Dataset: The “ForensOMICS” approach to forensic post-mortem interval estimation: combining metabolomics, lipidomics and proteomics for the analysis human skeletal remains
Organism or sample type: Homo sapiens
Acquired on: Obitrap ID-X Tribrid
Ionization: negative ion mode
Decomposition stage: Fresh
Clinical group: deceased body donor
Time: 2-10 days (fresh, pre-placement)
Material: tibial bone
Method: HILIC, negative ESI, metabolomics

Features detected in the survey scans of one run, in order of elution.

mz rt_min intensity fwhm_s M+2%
544.311 1.48 2.6e5 7 11
416.282 1.48 2.1e5 8 -
616.350 1.48 2.1e5 7 18
378.274 1.49 1.9e6 7 -
658.397 1.49 2.8e5 7 19
368.081 1.49 2.2e5 9 -
405.266 1.49 2.1e5 9 -
403.286 1.49 2.1e5 7 -
394.261 1.52 1.5e6 8 3
508.347 1.52 3.5e5 8 7
367.242 1.56 9.4e5 8 -
369.239 1.56 3.3e5 8 -
412.121 1.58 3.7e5 8 -
559.344 1.59 5.5e5 8 -
517.298 1.59 3.0e5 8 -
445.258 1.59 2.7e6 8 4
539.136 1.59 9.8e5 3 31
566.155 1.59 8.6e5 3 7
489.284 1.59 2.8e5 8 -
873.268 1.59 2.3e5 9 -
1035.321 1.59 2.0e5 10 -
368.245 1.59 2.0e5 8 -
711.217 1.60 5.7e5 7 10
665.212 1.60 2.1e5 6 -
404.102 1.61 2.8e6 4 5
377.084 1.61 1.6e6 5 31
503.160 1.61 6.6e5 6 -
549.165 1.62 6.0e6 6 5
455.100 1.62 3.1e6 4 4
421.297 1.62 4.1e5 4 -
470.149 1.62 3.2e5 4 -
459.133 1.62 1.8e5 3 -
431.138 1.63 8.9e5 3 -
617.152 1.63 4.4e5 8 -
695.241 1.63 4.3e5 3 -
719.199 1.63 3.6e5 4 51
705.083 1.63 2.9e5 3 -
548.018 1.63 2.8e5 5 -
426.123 1.63 1.7e5 5 -
387.112 1.64 1.0e7 6 4
